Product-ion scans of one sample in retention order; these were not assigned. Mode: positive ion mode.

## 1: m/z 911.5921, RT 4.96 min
strong (>30%): 351.302 355.262 369.314 373.272 449.271 467.280
medium (5-30%): 352.306 356.265 370.318 374.276 387.325 388.328 450.274 451.274 468.284 469.281
weak (<5%): 253.197 831.633

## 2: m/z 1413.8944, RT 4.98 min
strong (>30%): 467.280
medium (5-30%): 351.303 369.315 370.318 373.275 387.326 388.325 449.271 450.274 468.284 469.279 485.297 503.303 827.682 831.643 845.688 846.698 907.633 908.636 925.645 926.649 1005.606 1006.610
weak (<5%): 451.279 504.310 832.636 889.627 927.649

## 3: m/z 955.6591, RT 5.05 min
strong (>30%): 351.302 369.314 381.312 399.323 417.333 449.271 467.281
medium (5-30%): 253.196 255.209 271.201 352.308 363.301 369.262 370.318 379.300 382.319 387.325 388.327 397.308 400.327 415.322 416.324 418.337 427.316 450.276 451.266 468.286 469.283

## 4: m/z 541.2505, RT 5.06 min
strong (>30%): 256.263 541.252
medium (5-30%): 145.106 159.120 184.076 257.268 351.294 422.343 461.305
weak (<5%): 104.110 105.076 126.027 143.092 166.095 173.135 183.110 203.173 213.165 379.297 423.345 440.344 443.307 486.333 523.232 524.252 539.247

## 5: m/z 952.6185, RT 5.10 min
strong (>30%): 414.298 415.304
medium (5-30%): 339.267 351.304 369.310 381.308 387.326 399.323 417.326 432.310 433.314 449.273 450.320 451.325 467.279
weak (<5%): 370.318 397.302 416.306

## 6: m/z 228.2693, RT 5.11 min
strong (>30%): 228.269
medium (5-30%): 109.105
weak (<5%): 140.053 172.074 179.184

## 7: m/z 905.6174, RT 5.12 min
strong (>30%): 349.290 351.309 367.297 369.314 449.271 467.281
medium (5-30%): 234.077 241.200 253.193 255.213 256.277 257.198 269.193 271.199 281.220 289.216 350.289 352.266 352.306 368.299 383.293 384.284 385.320 386.308 387.326 403.317 450.271 468.286

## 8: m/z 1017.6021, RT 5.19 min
strong (>30%): 449.271 461.272 462.274 463.284 467.282 479.280 481.295
medium (5-30%): 109.104 253.196 255.212 271.205 273.222 351.303 352.312 369.315 381.314 387.322 388.332 399.325 400.329 401.338 402.343 450.276 464.289 465.277 468.285 480.283 482.301

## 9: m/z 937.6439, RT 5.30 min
strong (>30%): 463.287 481.297
medium (5-30%): 383.330 401.342 464.289 465.289 482.301 483.299
weak (<5%): 365.318 402.344 461.270

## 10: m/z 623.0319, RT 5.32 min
strong (>30%): 477.988 540.005 558.016 623.033
medium (5-30%): 289.945 331.952 351.960 353.952 393.972 413.974 415.972 455.988 457.984 475.993 541.009
weak (<5%): 125.995 373.965 478.987 559.021

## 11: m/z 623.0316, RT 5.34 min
strong (>30%): 477.988 540.005 558.017 623.032
medium (5-30%): 331.953 351.960 393.969 413.975 415.973 455.989 457.983 475.993 541.007
weak (<5%): 125.994 269.936 289.944 290.928 291.934 329.957 333.948 352.945 353.954 395.965 478.992 559.022

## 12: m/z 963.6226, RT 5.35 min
strong (>30%): 447.307 463.285 481.299
medium (5-30%): 383.330 393.277 401.344 411.287 412.293 413.292 429.301 430.301 441.330 448.315 459.346 460.345 464.289 465.295 482.299
weak (<5%): 329.245 365.292 383.292 394.278 395.291 431.312 447.237 449.316 481.211 483.290

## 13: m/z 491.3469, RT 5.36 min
strong (>30%): 395.293
medium (5-30%): 145.104 157.103 211.148 225.162 251.181 252.185 253.196 287.201 396.294 438.299 455.323
weak (<5%): 107.089 143.088 159.120 169.101 171.118 197.135 253.168 315.237 377.285 397.298 439.304

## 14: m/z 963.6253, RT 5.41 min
strong (>30%): 463.287 481.296
medium (5-30%): 383.329 401.338 411.285 441.334 459.344 460.350 464.291 465.290 481.226 482.301
weak (<5%): 194.119 365.319 393.277 402.342 429.296 447.306 461.270 477.305 483.289 483.308 539.303 540.307

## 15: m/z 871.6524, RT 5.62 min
strong (>30%): 253.194 271.206 369.282 369.309 387.291 387.320 395.293 396.295 413.305
medium (5-30%): 141.094 254.200 255.211 272.209 337.253 351.302 353.280 367.300 370.286 370.315 371.290 385.305 388.294 388.327 414.307 415.307 445.297 446.298
weak (<5%): 273.218

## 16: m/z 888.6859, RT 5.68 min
strong (>30%): 367.300 385.309 395.292 413.302 466.351 471.310
medium (5-30%): 253.197 255.209 271.206 363.306 368.300 369.316 381.317 382.317 386.315 396.297 397.309 399.325 403.317 414.304 415.318 417.336 431.312 438.356 443.311 455.238 457.328 467.355

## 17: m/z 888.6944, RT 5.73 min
strong (>30%): 367.298 385.309 397.309 398.311 415.319 468.366
medium (5-30%): 271.204 363.301 368.303 369.313 381.313 382.316 386.312 387.321 395.292 396.296 399.323 403.321 413.302 414.306 416.322 417.328 438.357 441.294 466.352 469.372 471.305 473.324

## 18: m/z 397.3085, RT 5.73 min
strong (>30%): 145.103 147.119 159.119 199.149 213.165 227.180 397.307
medium (5-30%): 95.090 105.073 107.089 109.105 119.088 131.088 133.104 143.087 157.102 161.134 171.118 173.135 185.133 187.150 215.180 241.195 253.196 254.202 255.210 289.216 303.231

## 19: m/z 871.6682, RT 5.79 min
strong (>30%): 349.288 367.298 385.307 397.309 415.319
medium (5-30%): 215.179 241.194 253.194 255.215 271.206 350.292 351.293 365.285 368.300 369.308 370.318 381.309 383.296 386.308 387.321 395.292 398.309 399.316 403.315 416.324 417.332 473.330 473.358

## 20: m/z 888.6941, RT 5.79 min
strong (>30%): 367.298 385.307 397.307 398.312 415.320 468.368
medium (5-30%): 253.197 349.290 363.304 365.308 368.301 369.313 381.312 383.292 383.322 386.313 395.293 399.323 403.322 413.303 416.322 441.292 466.345 469.364 471.307 473.320 573.284 575.302

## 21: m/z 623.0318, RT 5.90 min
strong (>30%): 477.989 540.006 623.033
medium (5-30%): 289.943 331.955 351.958 353.954 373.971 393.971 413.970 415.974 455.988 457.984 475.993 478.985 541.008 558.017
weak (<5%): 269.941 287.952 290.925 292.924 309.951 329.960 352.937 371.963 411.986 416.971 559.017

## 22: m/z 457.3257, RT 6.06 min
strong (>30%): 457.327
medium (5-30%): 149.136 153.018 161.137 199.153 213.163 253.200 254.205 295.248 423.332 455.313
weak (<5%): 135.117 144.096 159.114 173.130 184.074 187.136 201.165 209.135 215.171 227.183 239.182 255.206 281.230 311.158 439.319 440.266 455.244

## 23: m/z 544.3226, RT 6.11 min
strong (>30%): 491.319 492.316 544.325
medium (5-30%): 123.121 133.087 133.105 142.941 145.107 147.118 149.100 159.119 161.133 184.071 188.108 213.165 233.185 255.215 277.220 393.355 411.358 412.366 429.363 451.229 485.256 492.259 493.312 509.329 542.320

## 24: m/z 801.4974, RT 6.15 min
strong (>30%): 801.498
weak (<5%): 184.074 337.228 485.323 486.321

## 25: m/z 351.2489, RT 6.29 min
strong (>30%): 351.249
medium (5-30%): 95.089 125.001 184.073 211.151 264.265 349.173 349.239
weak (<5%): 98.978 109.104 119.091 135.124 145.093 157.117 159.118 183.120 184.022 186.138 189.167 197.144 228.175 239.180 241.197 252.203 254.203 276.143 279.216 319.218

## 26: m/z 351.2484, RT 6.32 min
strong (>30%): 351.245
medium (5-30%): 125.001 184.078 253.188 264.269 265.279
weak (<5%): 104.114 114.063 145.107 149.023 175.115 175.151 185.030 185.074 187.140 195.138 197.135 227.182 241.196 247.055 255.214 267.206 271.083 279.254 309.163 311.098 349.228 349.263

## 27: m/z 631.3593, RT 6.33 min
strong (>30%): 351.248 353.207
medium (5-30%): 301.139 352.251 353.260 354.210

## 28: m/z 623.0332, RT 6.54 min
strong (>30%): 477.987 540.004 623.032
medium (5-30%): 184.076 289.941 291.937 331.950 351.957 393.973 413.976 415.975 455.987 456.984 457.991 475.993 541.010 557.954 558.018
weak (<5%): 269.937 287.945 290.926 309.952 329.958 333.945 353.952 373.960 478.976 559.027

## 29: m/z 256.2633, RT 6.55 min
strong (>30%): 256.264
medium (5-30%): 131.088 173.136 185.135
weak (<5%): 102.080 129.071 132.090 133.062 142.062 143.089 144.092 147.120 155.092 159.119 173.095 174.140 186.137 188.160 198.986 199.122 213.203 219.103

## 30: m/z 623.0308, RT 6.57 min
strong (>30%): 477.991 540.006 558.020 623.032
medium (5-30%): 184.076 287.948 289.943 290.926 309.947 311.954 329.960 331.954 351.196 351.966 373.970 393.971 395.965 413.977 415.969 455.985 457.986 475.992 476.996 478.974 541.004
weak (<5%): 125.994 333.940 559.014

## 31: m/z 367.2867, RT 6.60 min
strong (>30%): 227.183 239.184 253.195 254.203 255.210 349.283
medium (5-30%): 95.089 105.073 107.090 119.087 133.106 143.084 145.068 159.119 171.117 173.136 183.123 185.132 197.131 199.156 211.149 213.163 215.180 240.186 241.198 251.176 269.193 365.271

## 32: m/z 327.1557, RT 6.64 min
strong (>30%): 187.112
medium (5-30%): 171.008 171.082 188.117 199.115 209.136 213.128 227.143 245.080 269.188 327.159
weak (<5%): 95.094 105.067 131.089 133.104 145.063 149.136 152.062 161.124 173.100 181.100 185.029 199.092 213.086 225.123 227.111 233.039 246.082

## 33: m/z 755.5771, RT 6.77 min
strong (>30%): 351.251 427.316
medium (5-30%): 184.076 349.227 349.271 351.303 352.254 353.185 353.259 425.215 428.324 429.323 445.330 446.330
weak (<5%): 348.263 350.267 355.193 355.221 369.316 426.211 427.215

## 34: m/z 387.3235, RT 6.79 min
strong (>30%): 107.091 119.088 133.105 135.116 145.105 147.119 161.135 163.154 177.168 185.134 187.150 199.147 201.167 213.167 241.200 253.197 255.206 351.309 352.306
medium (5-30%): 109.103 157.105 173.132 203.181 211.149 215.181 227.180 257.229 295.244

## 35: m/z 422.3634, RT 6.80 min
strong (>30%): 281.136 365.191
medium (5-30%): 129.021 139.005 157.015 185.081 207.064 309.131 327.142 351.303 352.305 362.279 369.150 383.201
weak (<5%): 147.117 173.136 213.165 227.182 255.208 365.106 366.195

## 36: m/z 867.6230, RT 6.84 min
strong (>30%): 427.315 463.293
medium (5-30%): 425.212 425.299 428.320 429.324 445.328 446.331 464.298 465.293 481.305
weak (<5%): 351.305 426.219 466.293 483.305

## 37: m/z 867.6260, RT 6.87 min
strong (>30%): 427.316 463.293
medium (5-30%): 425.213 425.299 428.319 445.328 446.333 464.297 465.292
weak (<5%): 351.305 426.304 429.318 466.297 481.298

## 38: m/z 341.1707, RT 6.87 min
strong (>30%): 245.078
medium (5-30%): 184.076 246.081 247.081 341.170
weak (<5%): 95.073 121.103 171.007 187.114 223.149 227.137 246.043 264.263

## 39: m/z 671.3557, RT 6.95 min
strong (>30%): 189.017 245.078 271.093 341.171 353.171
medium (5-30%): 272.098 342.174 354.173
weak (<5%): 171.006 190.021 246.082 355.176

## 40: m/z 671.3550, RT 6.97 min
strong (>30%): 189.017 245.079 271.093 341.171 353.171
medium (5-30%): 171.008 190.019 272.095 342.175 354.175
weak (<5%): 246.081 351.250 355.174

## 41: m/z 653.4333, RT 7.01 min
strong (>30%): 245.077 335.254 341.170
medium (5-30%): 149.027 184.074 189.016 223.099 246.082 331.223 332.224 333.230 336.254 342.177
weak (<5%): 271.086 337.243 343.172 353.161 353.210 353.271 355.205 651.412

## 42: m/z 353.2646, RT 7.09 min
strong (>30%): 184.075 264.267 353.260
medium (5-30%): 95.083 124.981 125.003 131.071 135.120 161.134 171.117 188.140 188.979 189.013 191.141 213.166 215.162 252.101 265.268 271.092 281.224 331.215 332.229 333.208 351.230 351.292
weak (<5%): 104.106 175.155 176.961

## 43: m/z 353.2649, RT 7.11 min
strong (>30%): 184.076 264.270
medium (5-30%): 105.072 107.091 125.006 145.106 185.077 189.015 209.132 215.179 245.081 254.203 256.260 265.272 271.098
weak (<5%): 96.999 136.126 175.141 197.128 213.165 221.146 224.027 241.194 246.077 263.086 331.213 351.239 351.281

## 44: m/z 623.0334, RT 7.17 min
strong (>30%): 477.987 540.005 558.017 623.031
medium (5-30%): 245.080 274.931 289.949 329.954 331.951 333.943 351.966 371.966 393.968 395.961 413.973 415.974 416.954 455.987 457.981 475.991 478.985 541.008
weak (<5%): 267.940 269.934 287.944 289.922 291.937 373.968

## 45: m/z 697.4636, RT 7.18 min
strong (>30%): 365.264
medium (5-30%): 184.075 245.077 355.189 366.269 367.277
weak (<5%): 363.249 367.186

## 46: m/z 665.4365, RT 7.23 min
strong (>30%): 333.237
medium (5-30%): 245.077 334.245 355.185
weak (<5%): 356.189

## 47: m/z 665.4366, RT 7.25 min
strong (>30%): 333.237
medium (5-30%): 245.078 334.241 355.187 356.184
weak (<5%): 335.252 355.134

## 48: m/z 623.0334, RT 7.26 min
strong (>30%): 477.985 540.005 558.015 623.031
medium (5-30%): 184.074 267.939 283.261 287.947 289.945 292.924 329.958 331.955 333.949 351.963 353.950 371.967 373.964 393.974 395.970 413.973 415.970 455.986 457.981 475.990 478.984 540.977 541.013
weak (<5%): 290.926

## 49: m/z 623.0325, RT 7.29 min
strong (>30%): 477.991 540.006 558.018 623.032
medium (5-30%): 125.995 289.942 291.941 331.953 351.963 373.968 393.973 413.978 415.969 455.985 457.978 475.995 478.982 541.007 559.023
weak (<5%): 204.975 245.943 247.931 269.942 292.920 311.945 333.950 352.945 455.931

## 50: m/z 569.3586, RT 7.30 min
strong (>30%): 283.263 569.351
medium (5-30%): 138.052 166.092 177.120 177.160 184.074 223.122 257.082 269.225 272.220 283.124 284.262 297.180 299.196 301.149 319.229 470.274 498.332 509.318 511.347 525.285 525.321 549.350 566.367 566.412 566.530 567.375

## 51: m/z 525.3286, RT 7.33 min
strong (>30%): 283.262 522.431 523.305 525.322
medium (5-30%): 109.107 133.084 149.084 149.128 151.994 184.078 245.073 283.186 284.269 285.231 290.222 305.131 353.093 427.261 427.318 443.310 445.331 454.331 478.308 484.355 495.366 522.301 522.343 523.428

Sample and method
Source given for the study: animalia
Acquired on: maXis
Preparation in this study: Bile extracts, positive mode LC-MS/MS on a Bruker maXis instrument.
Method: positive mode LC-MS/MS, maXis
Material: bile
Study: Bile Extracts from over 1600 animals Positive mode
